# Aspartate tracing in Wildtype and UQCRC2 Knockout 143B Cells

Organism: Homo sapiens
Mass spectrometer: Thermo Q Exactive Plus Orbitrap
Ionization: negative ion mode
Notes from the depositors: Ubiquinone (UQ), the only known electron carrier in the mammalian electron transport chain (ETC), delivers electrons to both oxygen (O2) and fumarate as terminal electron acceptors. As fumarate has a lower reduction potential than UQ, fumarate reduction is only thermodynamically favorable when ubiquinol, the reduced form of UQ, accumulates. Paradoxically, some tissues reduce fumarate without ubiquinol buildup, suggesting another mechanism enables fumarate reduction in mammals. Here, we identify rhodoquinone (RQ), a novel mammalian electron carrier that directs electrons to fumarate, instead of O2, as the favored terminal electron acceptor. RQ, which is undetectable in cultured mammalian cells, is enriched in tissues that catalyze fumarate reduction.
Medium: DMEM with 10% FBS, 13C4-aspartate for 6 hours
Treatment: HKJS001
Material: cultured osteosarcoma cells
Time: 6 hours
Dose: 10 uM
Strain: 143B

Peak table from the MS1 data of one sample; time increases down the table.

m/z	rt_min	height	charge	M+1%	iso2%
239.077	7.94	7.3e4	-	-	-
665.092	7.94	3.2e4	-	-	-
667.089	7.94	3.2e4	-	-	-
552.157	7.94	2.6e4	-	-	-
330.002	7.94	2.5e4	-	-	-
665.121	7.94	2.3e4	-	-	-
154.868	7.96	1.8e5	-	-	-
293.175	7.96	1.3e5	-	-	-
209.947	7.96	1.1e5	-	-	-
328.168	7.96	7.4e4	-	-	-
119.034	7.96	6.7e4	-	-	-
158.045	7.96	6.6e4	-	-	-
118.045	7.96	6.5e4	-	-	-
232.093	7.96	5.3e4	-	-	-
170.045	7.96	4.8e4	-	-	-
213.072	7.96	4.2e4	-	-	-
131.045	7.96	4.1e4	-	-	-
469.076	7.96	2.7e4	-	-	-
236.799	7.96	2.4e4	-	-	-
300.002	7.96	2.3e4	-	-	-
222.024	7.96	2.3e4	-	-	-
302.101	7.99	7.3e4	-	-	-
120.054	7.99	6.8e4	-	-	-
125.000	7.99	4.0e4	-	-	-
179.859	7.99	3.2e4	-	-	-
249.109	7.99	1.8e5	1	11	-
226.048	7.99	1.3e5	-	-	-
245.094	7.99	9.2e4	1	9	-
623.106	7.99	2.8e4	-	-	-
259.104	7.99	2.6e4	-	-	-
247.920	8.01	1.6e5	-	-	-
607.134	8.01	1.4e5	-	-	-
609.131	8.01	9.7e4	-	-	-
179.055	8.01	9.0e4	-	-	-
177.859	8.01	5.8e4	-	-	-
864.236	8.01	4.8e4	-	-	-
134.895	8.01	3.8e4	-	-	-
244.098	8.01	3.7e4	-	-	-
471.073	8.01	2.7e4	-	-	-
298.114	8.01	1.3e5	-	-	-
292.055	8.01	2.5e4	-	-	-
331.001	8.03	1.9e5	1	8	32
806.279	8.03	1.4e5	-	-	-
152.995	8.03	1.3e5	-	-	-
306.100	8.03	1.2e5	1	10	-
249.916	8.03	8.1e4	-	-	-
194.048	8.03	7.1e4	-	-	-
211.943	8.03	6.2e4	-	-	-
178.858	8.03	5.2e4	-	-	-
808.276	8.03	5.1e4	-	-	-
119.047	8.03	4.2e4	-	-	-
338.019	8.03	3.4e4	-	-	-
176.858	8.03	3.2e4	-	-	-
305.104	8.03	3.1e4	-	-	-
112.039	8.03	2.9e4	-	-	-
329.152	8.03	2.6e4	-	-	-
243.077	8.03	2.4e4	-	-	-
251.914	8.03	2.3e4	-	-	-
375.153	8.04	6.2e4	1	16	-
608.137	8.04	3.0e4	-	-	-
245.923	8.06	1.8e5	-	-	-
72.008	8.06	1.8e5	-	-	-
211.083	8.06	1.4e5	-	-	-
130.061	8.06	1.3e5	-	-	-
174.860	8.06	4.2e4	-	-	-
189.076	8.06	3.4e4	-	-	-
175.061	8.06	3.2e4	-	-	-
226.108	8.06	3.1e4	-	-	-
193.815	8.06	3.0e4	-	-	-
319.091	8.06	2.7e4	-	-	-
336.021	8.06	3.2e4	-	-	-
403.194	8.08	4.3e4	-	-	-
127.014	8.08	3.4e4	-	-	-
135.970	8.08	2.8e4	-	-	-
458.225	8.09	2.6e4	-	-	-
217.035	8.11	1.3e5	-	-	-
99.924	8.11	5.2e4	-	-	-
352.028	8.11	4.1e4	-	-	-
215.018	8.11	4.0e4	-	-	-
247.060	8.11	3.6e4	-	-	-
182.861	8.11	3.6e4	-	-	-
213.112	8.11	2.5e4	-	-	-
118.008	8.11	2.4e4	-	-	-
350.030	8.11	5.7e4	-	-	-
680.244	8.11	3.1e4	-	-	-
196.053	8.13	1.4e5	-	-	-
166.026	8.13	2.5e4	-	-	-
159.128	8.13	2.5e4	-	-	-
98.965	8.15	1.9e5	-	-	-
282.065	8.15	9.5e4	-	-	-
312.908	8.15	5.7e4	-	-	-
919.204	8.15	5.4e4	-	-	-
174.946	8.15	4.2e4	-	-	-
108.901	8.15	4.1e4	-	-	-
230.801	8.16	2.4e4	-	-	-
196.064	8.18	2.4e5	-	-	-
94.924	8.18	2.4e5	-	-	-
166.834	8.18	2.4e5	-	-	-
130.050	8.18	2.2e5	-	-	-
167.833	8.18	1.6e5	-	-	-
168.831	8.18	1.1e5	-	-	-
180.858	8.18	8.3e4	-	-	-
130.888	8.18	8.1e4	-	-	-
198.953	8.18	7.5e4	-	-	-
128.891	8.18	7.3e4	-	-	-
209.934	8.18	6.8e4	-	-	-
258.921	8.18	5.8e4	-	-	-
110.925	8.18	5.3e4	-	-	-
245.958	8.18	5.0e4	-	-	-
177.039	8.18	4.2e4	-	-	-
217.018	8.18	4.0e4	-	-	-
233.924	8.18	3.6e4	-	-	-
330.919	8.18	3.3e4	-	-	-
110.898	8.18	2.9e4	-	-	-
211.930	8.18	2.6e4	-	-	-
182.856	8.18	2.5e4	-	-	-
218.103	8.18	2.4e4	-	-	-
234.802	8.18	2.3e4	-	-	-
232.924	8.18	2.3e5	-	-	-
286.912	8.18	1.1e5	-	-	-
425.146	8.18	5.1e4	1	16	-
226.001	8.18	4.2e4	-	-	-
307.060	8.18	3.6e4	-	-	-
314.905	8.18	3.3e4	-	-	-
360.010	8.18	3.0e4	-	-	-
420.109	8.18	2.9e4	-	-	-
268.901	8.18	2.3e4	-	-	-
319.006	8.20	1.4e5	1	16	38
139.983	8.20	1.4e5	-	-	-
283.030	8.20	1.3e5	-	-	-
245.043	8.20	1.3e5	1	6	33
700.076	8.20	1.2e5	1	23	-
418.112	8.20	7.9e4	-	-	-
159.844	8.20	5.7e4	-	-	-
105.018	8.20	5.4e4	-	-	-
172.829	8.20	5.3e4	-	-	-
308.118	8.20	5.0e4	1	31	-
288.909	8.20	4.9e4	-	-	-
215.128	8.20	4.0e4	-	-	-
318.010	8.20	3.8e4	-	-	-
282.033	8.20	3.7e4	-	-	-
197.054	8.20	3.5e4	-	-	-
322.066	8.20	3.3e4	-	-	-
144.065	8.20	3.3e4	-	-	-
299.024	8.20	3.1e4	-	-	-
318.041	8.20	2.6e4	-	-	-
356.016	8.20	2.3e4	-	-	-
187.071	8.23	1.3e5	-	-	-
170.832	8.23	1.0e5	-	-	-
361.007	8.23	9.3e4	-	-	-
168.835	8.23	6.1e4	-	-	-
215.055	8.23	4.6e4	-	-	-
479.117	8.23	3.8e4	-	-	-
272.935	8.23	3.4e4	-	-	-
201.076	8.23	3.1e4	-	-	-
180.087	8.23	2.8e4	-	-	-
274.931	8.23	2.7e4	-	-	-
258.982	8.23	1.1e5	-	-	-
273.932	8.23	6.7e4	-	-	-
240.981	8.23	5.4e4	-	-	-
274.086	8.23	3.2e4	-	-	-
391.024	8.23	2.6e4	-	-	-
598.014	8.23	2.5e4	-	-	-
354.053	8.23	2.4e4	-	-	-
136.862	8.25	1.4e5	-	-	-
260.980	8.25	1.2e5	-	-	-
720.061	8.25	1.1e5	1	32	45
164.835	8.25	1.0e5	-	-	-
238.984	8.25	8.0e4	-	-	-
318.076	8.25	7.9e4	-	-	-
275.929	8.25	5.4e4	-	-	-
185.980	8.25	5.0e4	-	-	-
293.010	8.25	4.3e4	-	-	-
393.022	8.25	4.2e4	-	-	-
187.060	8.25	3.9e4	-	-	-
316.114	8.25	3.3e4	-	-	-
83.049	8.25	3.3e4	-	-	-
236.958	8.25	2.6e4	-	-	-
108.020	8.25	2.5e4	-	-	-
435.173	8.25	2.3e4	-	-	-
185.045	8.25	2.3e4	-	-	-
407.035	8.25	2.7e4	-	-	-
231.098	8.27	1.5e5	-	-	-
245.077	8.27	1.1e5	1	7	-
139.006	8.27	8.9e4	-	-	-
137.890	8.27	6.8e4	-	-	-
155.864	8.27	4.4e4	-	-	-
793.172	8.27	4.2e4	-	-	-
170.081	8.27	3.5e4	-	-	-
201.040	8.27	3.2e4	-	-	-
193.815	8.27	2.9e4	-	-	-
831.153	8.27	2.9e4	-	-	-
246.956	8.27	2.9e4	-	-	-
73.568	8.27	2.5e4	-	-	-
237.955	8.27	2.4e4	-	-	-
349.077	8.30	2.3e5	1	28	59
135.893	8.30	2.3e5	-	-	-
383.027	8.30	1.5e5	-	-	-
181.028	8.30	1.4e5	-	-	-
385.023	8.30	1.0e5	1	41	24
